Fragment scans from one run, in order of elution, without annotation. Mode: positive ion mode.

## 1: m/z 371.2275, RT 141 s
70.0665 16
100.1161 14
128.0708 16
141.1042 12
169.0982 11
182.1526 16
197.1319 13
209.1661 12
210.1488 100
227.1789 25
228.1585 8
244.2044 14
258.1448 10
337.2077 12

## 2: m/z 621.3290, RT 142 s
70.0654 15
95.0606 15
97.0328 45
169.0964 30
371.1959 30
389.3078 30
445.2229 30
463.3124 30
517.2112 30
529.2652 100
545.2119 45
561.1920 45
577.2343 30
603.2719 30

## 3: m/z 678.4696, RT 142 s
184.0712 100
529.2781 2
545.2020 2
621.2203 16
621.3219 7
678.4730 32

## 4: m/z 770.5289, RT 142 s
184.0770 61
262.1362 4
277.1756 8
286.0849 4
291.1772 4
313.2728 11
369.2357 8
605.4587 8
629.4503 8
728.4915 11
746.2581 8
746.5652 19
752.5016 32
770.5217 100

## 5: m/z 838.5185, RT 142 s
86.1051 2
125.0010 2
184.0770 29
313.2654 2
314.2784 2
354.0098 2
507.2534 2
549.1860 2
629.3586 2
655.4720 2
794.5356 4
812.5205 30
820.5516 9
838.5095 100

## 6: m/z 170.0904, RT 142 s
43.0563 12
44.0532 3
55.0541 3
56.0534 5
81.0491 8
82.0568 7
83.0629 68
93.0451 40
97.0674 5
110.0737 100
123.0791 4
128.0438 4
139.0336 4
155.0506 4

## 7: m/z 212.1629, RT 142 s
43.0563 67
44.0560 33
45.0342 100
55.0604 33
57.0700 33
67.0542 67
68.0498 33
69.0738 100
83.0898 67
84.0855 67
93.0491 67
110.0707 100
114.0934 67
170.1579 67

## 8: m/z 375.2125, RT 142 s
70.0677 7
86.0986 7
141.1059 7
142.0958 7
145.0779 15
169.1238 7
172.0863 7
179.0723 7
196.1407 7
197.1319 7
198.0662 7
243.0857 76
357.1127 63
375.2083 100

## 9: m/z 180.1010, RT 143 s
41.0426 10
45.0380 72
57.0743 14
106.0710 14
107.0531 10
120.0856 26
124.0554 10
137.0540 10
138.0627 10
151.0625 28
152.0781 10
163.0625 14
164.0725 100
165.0821 93

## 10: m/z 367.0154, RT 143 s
43.0194 9
69.0726 9
97.0328 19
104.9711 14
111.0444 14
115.0425 19
126.0275 9
136.0654 9
136.9438 9
182.9766 14
223.1409 19
274.9762 19
311.0482 99
367.0140 100

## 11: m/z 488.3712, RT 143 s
57.0722 7
60.0823 22
81.0732 15
85.0301 22
95.0853 15
133.1049 15
297.1956 15
311.0383 15
314.2809 22
315.2932 15
316.2771 15
325.1935 15
367.0059 22
488.3761 100

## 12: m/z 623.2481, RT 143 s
184.0808 50
314.2735 50
487.2278 50
488.3730 50
531.2942 50
563.2279 75
579.2482 100
621.3184 75

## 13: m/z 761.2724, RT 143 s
184.0770 16
197.0372 14
277.1803 7
278.1802 7
351.2101 10
369.2221 9
370.2246 11
563.2145 14
587.2133 11
588.2217 31
620.4990 9
743.2515 100
743.5005 9
759.2549 24

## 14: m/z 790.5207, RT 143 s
184.0789 24
278.1849 2
369.2303 2
544.2377 2
563.2145 2
586.2159 2
588.2250 5
620.4745 2
743.2400 14
743.4929 4
761.2582 15
761.4985 4
772.5202 5
790.5123 100

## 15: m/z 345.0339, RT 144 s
55.0197 5
57.0370 2
69.0363 4
97.0312 100
102.9535 6
104.9680 28
108.9089 4
115.0393 5
136.9403 34
138.9555 25
146.9830 5
172.9904 3
218.9974 3
252.9887 12

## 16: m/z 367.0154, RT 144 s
103.0391 4
105.0371 4
109.1026 4
115.0378 6
136.0636 4
147.0818 4
148.9985 4
161.0408 6
182.9744 25
206.0436 6
223.1448 8
274.9710 6
311.0452 100
367.0107 88

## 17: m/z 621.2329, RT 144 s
97.0285 44
99.0446 29
194.9946 29
214.1191 29
339.3006 29
389.3127 29
508.2626 59
508.4432 29
517.2072 29
529.2805 100
545.2273 29
561.2044 29
577.2434 44
619.3398 29

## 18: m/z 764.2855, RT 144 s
184.0709 9
529.2675 7
535.2328 48
564.2045 5
565.2264 5
577.2502 5
579.1965 5
581.1970 5
582.2172 5
621.2192 100
638.2338 5
691.2622 35
720.2642 7
746.2568 15

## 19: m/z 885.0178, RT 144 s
184.0862 12
535.2230 58
541.0059 23
564.2313 12
567.2260 12
581.2241 12
583.1398 12
589.2197 23
590.2571 12
625.1307 12
691.2585 46
746.2645 23
764.2647 100
764.4978 35

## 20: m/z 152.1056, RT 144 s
46.0690 2
53.0428 5
58.0680 5
77.0415 18
79.0563 4
81.0491 2
107.0516 100
109.0426 3

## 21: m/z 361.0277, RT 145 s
57.0371 21
97.0314 38
104.9696 21
136.9421 26
138.9740 47
144.0658 21
148.9576 26
161.0927 26
170.9489 26
173.1331 21
226.9714 33
268.9785 26
311.0382 21
361.0323 100

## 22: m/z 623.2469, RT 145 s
184.0750 75
197.0174 50
271.0752 50
377.1543 50
405.1395 50
461.2005 50
547.2151 50
563.1978 50
579.2583 100
591.2041 50

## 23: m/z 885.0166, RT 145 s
184.0750 100
222.0088 20
311.0432 40
540.9741 40
589.2377 20
618.1978 20
650.2010 20
650.4232 100
702.2689 20
702.3918 20
738.9515 20
867.1736 20
867.4799 20
882.3395 20

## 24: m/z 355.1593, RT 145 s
70.0665 100
86.0973 4
88.0234 4
95.0552 4
104.0158 4
110.0722 4
111.0814 4
112.0552 4
129.0683 5
136.0638 19
178.0789 5
187.1093 25
244.1319 5
311.0556 5

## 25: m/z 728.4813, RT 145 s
60.0856 3
71.0770 3
85.0327 8
107.0836 3
111.1229 3
184.0750 99
185.0793 3
186.0805 6
219.2203 3
244.0661 3
262.0542 3
480.3905 90
622.3450 6
728.4762 100

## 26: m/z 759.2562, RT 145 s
184.0750 9
197.0411 8
281.0470 3
282.0467 2
503.0936 3
504.0933 3
542.2168 4
561.2020 4
563.2145 5
585.2092 4
586.2125 17
728.4573 7
741.2261 37
759.2471 100

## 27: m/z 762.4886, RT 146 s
184.0731 100
277.1803 6
533.2134 8
557.2541 6
561.1920 8
563.2078 6
586.2125 11
588.2182 11
589.2308 36
621.5040 8
741.2300 27
744.2478 67
744.4855 11
759.2471 59

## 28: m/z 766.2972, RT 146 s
184.0750 10
197.0352 5
509.2492 5
536.2322 5
537.2316 5
551.2429 5
564.2288 5
588.2523 5
589.2343 10
693.2783 100
722.2995 8
744.2593 8
762.2742 14
762.4721 29

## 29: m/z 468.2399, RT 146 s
57.0753 12
59.0530 12
60.0845 12
85.0301 23
89.0627 23
133.0903 29
155.0139 17
177.1088 17
283.1711 17
313.2777 17
314.2759 100
424.2137 29
450.2629 17
462.3509 39

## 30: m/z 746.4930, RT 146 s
184.0769 100
277.1779 67
278.1169 33
313.2802 33
341.2920 33
351.2231 67
369.2193 100
468.2467 33
504.3141 33
508.2665 67
530.2289 67
530.4166 67
728.2106 67
728.4723 100

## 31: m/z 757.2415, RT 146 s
141.0558 3
181.1203 3
184.0807 11
197.0450 14
206.0439 3
273.1034 3
277.1873 3
561.1952 6
601.1647 6
728.2220 6
739.2990 6
746.2771 6
746.4921 9
757.2387 100

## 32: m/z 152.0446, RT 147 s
53.0448 4
54.0381 2
58.0691 3
59.0811 2
66.0363 2
77.0427 21
79.0588 12
81.0504 9
82.0325 2
107.0531 100
109.0425 11
117.0619 2
135.0330 2

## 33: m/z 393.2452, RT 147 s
83.0885 1
100.1104 1
128.0739 1
150.0262 1
160.9982 1
167.0813 2
182.1544 3
210.1488 8
221.0111 2
227.1746 2
249.1614 2
337.2076 1
354.2318 2
393.2409 100

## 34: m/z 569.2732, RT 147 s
393.2464 2
509.2522 1
541.2747 1
552.2627 1
567.5146 1
569.2702 100

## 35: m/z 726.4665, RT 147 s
184.0750 22
569.2668 100
726.4634 18

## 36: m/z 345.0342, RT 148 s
69.0340 2
97.0300 100
136.9405 7

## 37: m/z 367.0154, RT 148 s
69.0352 2
97.0314 73
104.9696 2
115.0424 2
136.9388 4
138.9540 2
153.0692 2
223.1451 4
229.0679 2
240.1760 2
311.0431 2
350.1941 2
367.0111 100

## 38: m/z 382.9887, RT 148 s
83.0834 4
87.0465 7
151.1109 4
155.0121 4
157.0465 18
169.0507 7
183.0792 4
201.1275 4
208.0274 4
211.1298 4
223.1325 4
239.1101 4
258.0409 11
367.0165 100

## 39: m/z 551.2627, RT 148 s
313.2727 100
449.2585 10
502.3846 9

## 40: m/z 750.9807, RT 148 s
314.9139 3
406.9545 100
551.2625 8
577.2003 3
691.2446 3
733.1449 3
750.9871 3

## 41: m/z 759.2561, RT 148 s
184.0788 3
197.0312 16
199.0602 3
281.0516 5
406.9545 15
503.0998 3
542.2233 3
561.2151 6
563.2144 7
585.2056 3
586.2089 28
588.2249 3
741.2413 58
759.2508 100

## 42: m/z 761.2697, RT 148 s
141.0507 2
184.0750 6
197.0410 4
355.0681 2
563.2277 17
586.2225 8
587.2131 5
588.2283 33
590.2374 5
741.2374 19
743.2436 100
758.9101 4
759.2392 33
761.2656 73

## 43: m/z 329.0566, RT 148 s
69.0375 6
97.0326 100
98.9887 17
103.0448 3
104.9680 3
114.0932 3
164.9970 3
195.0025 12
198.1549 3
237.0132 7
329.0537 7

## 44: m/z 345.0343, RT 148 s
69.0363 2
97.0312 100
136.9420 6

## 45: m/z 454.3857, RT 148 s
57.0721 1
60.0844 8
85.0313 71
144.1027 2
293.2836 2
325.2336 1
395.3137 4
436.3302 5
454.3808 100

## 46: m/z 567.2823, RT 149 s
97.0312 8
99.0446 8
136.0603 2
184.0729 5
194.9947 3
218.9995 5
329.0614 3
475.2325 13
507.2463 6
532.2072 6
537.2473 3
539.2556 3
549.2446 5
567.2764 100

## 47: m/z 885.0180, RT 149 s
184.0786 6
194.9908 6
313.2798 12
401.0255 6
475.2448 12
505.2670 6
507.2685 12
529.2418 6
531.2286 6
540.9799 24
549.2610 12
565.5273 6
567.2797 100
882.2341 12

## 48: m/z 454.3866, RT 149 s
60.0833 8
85.0313 65
144.0994 2
269.1787 1
293.2764 2
297.2049 1
395.3137 4
436.3332 4
454.3808 100

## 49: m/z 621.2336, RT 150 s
136.0636 1
184.0728 1
480.3990 1
561.2044 1
577.2434 1
619.3014 1
621.2298 100

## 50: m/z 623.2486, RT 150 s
184.0767 5
259.1931 5
579.2405 6
621.2368 100

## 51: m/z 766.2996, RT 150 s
623.2383 100
692.2675 2
693.2773 30
722.2946 3
766.2901 69

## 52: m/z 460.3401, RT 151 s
60.0833 3
67.0599 2
81.0743 3
85.0287 23
91.0616 2
93.0707 5
95.0893 2
109.1011 5
121.1023 5
144.1010 3
161.1335 3
175.1485 3
448.3380 100
460.3371 27

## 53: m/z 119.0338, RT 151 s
40.9301 10
41.0425 35
42.0388 35
43.0590 35
44.0504 10
53.0202 12
56.0533 23
58.0712 12
59.0530 100
65.0182 23
67.0392 12
81.9486 12
91.0604 23
92.0298 23

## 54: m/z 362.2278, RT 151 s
83.0885 3
100.1132 54
136.0621 100
209.1619 31
227.1767 61

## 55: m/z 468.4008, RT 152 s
45.0361 2
60.0856 11
81.0719 6
85.0314 30
93.0735 3
95.0866 4
107.0909 4
119.0851 4
121.1056 3
144.1012 4
157.0482 4
283.1735 3
446.3205 100
468.3987 21

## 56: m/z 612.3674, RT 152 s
72.0816 5
169.0981 7
177.1125 5
203.1454 7
221.0947 7
268.1700 29
355.0653 19
356.0696 29
357.0700 34
371.2255 100
410.2296 24
470.2923 7
509.2934 21
612.3589 7

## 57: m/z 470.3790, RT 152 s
60.0834 3
81.0719 3
85.0288 12
107.0865 3
209.1680 2
210.1528 3
435.3332 21
448.3386 100
453.3423 93

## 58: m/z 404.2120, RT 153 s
57.0721 2
60.0834 8
72.0900 2
81.0744 2
85.0314 90
86.0999 2
95.0894 2
109.1056 2
144.1062 5
174.0829 2
189.1215 2
198.0958 2
341.2789 19
400.3396 100

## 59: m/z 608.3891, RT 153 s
133.0870 8
184.0750 100
185.0811 8
239.1492 8
259.2047 8
313.1781 8
334.1566 8
360.1330 16
376.1805 8
438.3672 24
453.3423 8
464.2110 8
467.3622 8
548.1983 8

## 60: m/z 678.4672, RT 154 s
98.9873 5
103.0478 5
119.0882 5
133.1016 5
183.9377 5
184.0712 100
186.0593 5
188.0851 5
201.1673 5
216.0752 5
227.1619 5
387.2530 29
619.1622 11
678.4653 37

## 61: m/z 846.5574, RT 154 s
184.0750 48
226.0809 5
267.0551 5
556.2889 5
581.2282 5
678.1542 5
678.2604 9
678.4580 9
678.6118 5
679.1243 9
792.4966 5
810.2065 5
828.5328 9
846.5486 100

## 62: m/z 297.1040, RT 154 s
69.0504 8
73.0501 8
128.0326 12
140.0745 8
148.0432 8
176.0743 41
191.0843 12
192.0646 12
248.9908 12
253.0853 20
265.0176 62
279.0950 31
281.0493 88
297.1060 100

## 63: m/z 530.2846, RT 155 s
72.0841 21
103.0435 16
109.1101 4
121.1056 4
131.0861 4
133.1033 4
147.1145 4
157.1029 6
203.1775 4
269.2252 6
389.2606 64
441.2408 6
475.3189 100
512.3140 8

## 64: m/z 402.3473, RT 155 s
57.0711 2
60.0834 19
61.0886 2
71.0889 2
83.0885 3
85.0301 100
86.0334 43
87.0334 13
144.1029 3
339.2520 3
342.2819 3
343.2705 10
398.3179 21
402.3442 62

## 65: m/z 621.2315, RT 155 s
85.0301 3
426.3496 6
561.1920 1
577.2376 1
621.2273 100

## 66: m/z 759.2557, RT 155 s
184.0770 2
196.0561 2
197.0372 11
221.0885 2
281.0540 2
542.2300 3
561.2120 8
563.2145 3
585.2092 4
586.2159 29
588.2183 5
652.4534 10
741.2339 67
759.2472 100

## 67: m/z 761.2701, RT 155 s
197.0391 7
281.0540 4
544.2541 4
561.2020 4
563.2245 15
586.2057 13
587.2098 11
588.2285 42
589.2275 6
590.2376 15
741.2300 53
743.2477 98
759.2433 67
761.2620 100

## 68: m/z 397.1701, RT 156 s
60.0464 5
85.0314 10
86.0152 2
93.0478 2
102.0531 2
123.0776 5
128.0406 5
136.0769 100
145.0695 5
171.0592 5
193.0981 7
236.0928 5
251.0016 5
253.1255 7

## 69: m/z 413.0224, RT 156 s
60.0845 8
85.0301 100
86.0347 6
95.0894 4
97.1034 4
135.1212 4
144.1012 6
168.9557 35
219.2099 6
237.2234 4
269.1099 6
339.2520 8
354.2742 6
398.3263 97

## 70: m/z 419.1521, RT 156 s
57.0732 5
71.0889 3
81.0732 2
85.1014 3
149.0245 3
168.9539 3
183.9626 3
302.1069 3
332.1254 7
371.1364 3
389.1414 17
401.2175 3
413.3495 5
419.1523 100

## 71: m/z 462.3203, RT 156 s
60.0856 9
67.0588 9
73.0525 9
85.0314 28
86.0973 9
147.0667 14
175.1507 14
207.0294 14
232.1194 100
341.0299 24
429.0873 14
448.1811 24
448.3417 36
462.3148 77

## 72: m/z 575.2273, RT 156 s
99.0867 1
103.0407 1
117.0711 1
157.0712 1
168.0673 1
189.0964 1
267.1081 1
313.1211 1
315.0986 1
387.2448 2
413.1781 2
445.1577 2
573.4221 2
575.2271 100

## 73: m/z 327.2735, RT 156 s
46.0690 12
59.0520 8
82.9464 12
98.9874 100
110.0751 12
111.0770 8
113.1108 8
180.1779 12
181.1676 8
182.1203 8
198.1888 16
233.0388 8
240.2001 19
327.2722 16

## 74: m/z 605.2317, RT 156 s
176.0650 22
235.1092 7
244.9912 22
265.1022 7
291.1005 29
313.1037 7
323.0026 7
326.1445 7
337.1148 37
372.0872 7
444.1975 37
470.1462 29
567.2537 100
587.1894 15

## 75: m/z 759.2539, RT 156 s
97.0771 3
197.0372 17
281.0635 3
503.1031 3
504.0996 3
510.1947 3
542.2300 7
561.2020 11
563.2245 4
585.2296 4
586.2091 46
587.2200 3
588.2182 9
741.2338 100

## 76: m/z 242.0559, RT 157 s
70.0313 4
84.0469 6
95.0635 4
96.0511 4
98.0641 4
110.0295 4
118.0676 10
119.0776 10
126.0576 4
128.0709 4
138.0562 4
141.0108 4
145.0814 6
154.0462 100

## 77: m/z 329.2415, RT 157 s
83.0502 12
88.1105 8
97.0273 8
98.9875 100
110.0664 8
114.0919 98
124.0633 8
125.0703 12
127.0868 8
151.0920 8
169.0965 12
170.1525 35
198.1454 47
214.1422 12

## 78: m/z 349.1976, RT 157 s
59.0617 100
61.0315 33
72.0829 33
81.0707 33
95.0826 33
97.1048 33
98.1072 33
109.1014 67
114.0919 33
121.0779 33
127.0282 33
144.0676 67
195.0579 100
198.1514 67

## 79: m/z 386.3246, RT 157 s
60.0834 15
85.0315 100
144.1030 3
225.2199 2
327.2521 7
386.3248 32

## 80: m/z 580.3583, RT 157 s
60.0824 2
85.0315 39
184.0733 8
239.2364 3
341.2663 12
400.3400 100
580.3551 2

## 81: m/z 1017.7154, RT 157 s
184.0752 5
578.2479 3
622.2333 100
622.3946 6
1017.7084 14

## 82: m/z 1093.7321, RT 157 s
58.9689 43
221.0782 43
245.0926 43
251.1242 43
256.0787 43
278.1124 43
377.1873 43
399.3790 43
440.2262 43
443.1589 43
489.1531 43
894.2390 50
1017.5292 50
1017.7130 100

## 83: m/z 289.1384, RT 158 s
96.0704 3
100.0782 2
128.0423 5
157.0467 100

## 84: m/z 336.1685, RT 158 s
105.0719 4
109.0764 4
110.0605 4
125.0703 13
127.0868 4
151.0885 6
152.0713 4
169.1020 6
170.1544 4
198.1514 7
211.1116 6
255.1284 13
321.1467 42
336.1637 100

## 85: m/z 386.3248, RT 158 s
60.0824 8
85.0315 100
144.1047 3
225.2199 3
327.2521 6
386.3275 24

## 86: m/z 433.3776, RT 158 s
85.0300 6
109.0762 1
217.1900 1
235.2060 1
286.0657 1
297.1130 1
396.3008 5
415.1939 1
433.3766 100

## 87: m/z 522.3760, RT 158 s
58.0658 1
72.0828 1
100.1146 1
122.0988 1
144.1045 1
159.1136 1
184.0730 1
232.0721 1
236.1487 1
243.1732 1
299.2532 1
419.3073 1
468.3650 1
522.3689 100

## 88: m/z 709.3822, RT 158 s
285.0517 10
336.0523 21
338.0544 15
391.0562 10
442.0525 10
444.0461 10
504.2033 5
510.2196 5
520.7610 5
522.3754 100
534.2518 10
535.2527 15
536.2610 15
691.2812 15

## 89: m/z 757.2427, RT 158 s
141.0523 1
169.0433 3
196.0539 1
197.0409 21
336.0421 3
338.0414 3
372.2983 1
391.0478 1
444.0639 1
561.1982 7
601.1885 3
604.2140 4
709.3804 6
757.2382 100

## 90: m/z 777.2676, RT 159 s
184.0711 19
215.0518 9
297.1057 9
521.1909 9
536.0853 9
546.1830 9
561.2115 19
579.2072 9
585.2019 9
586.2426 9
759.2310 100
759.4014 19
770.5210 47
777.2645 99

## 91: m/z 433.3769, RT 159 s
398.3231 1
433.3737 100

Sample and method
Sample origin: Haliotis discus hannai
MS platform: ABI Sciex 5600 TripleTOF
Run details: material: hepatopancreas; treatment: 31 °C acute heat for 3 hours; method: positive ion mode, HILIC; acclimation: 30 °C for 62 days; chromatography: HILIC; Acquity UPLC BEH Amide (100 x 2.1mm, 1.7µm); heat exposure: group H exposure to 31°C for 3hours
Dataset: Metabolomics Adaptation of Juvenile Pacific Abalone Haliotis discus hannai to Heat Stress
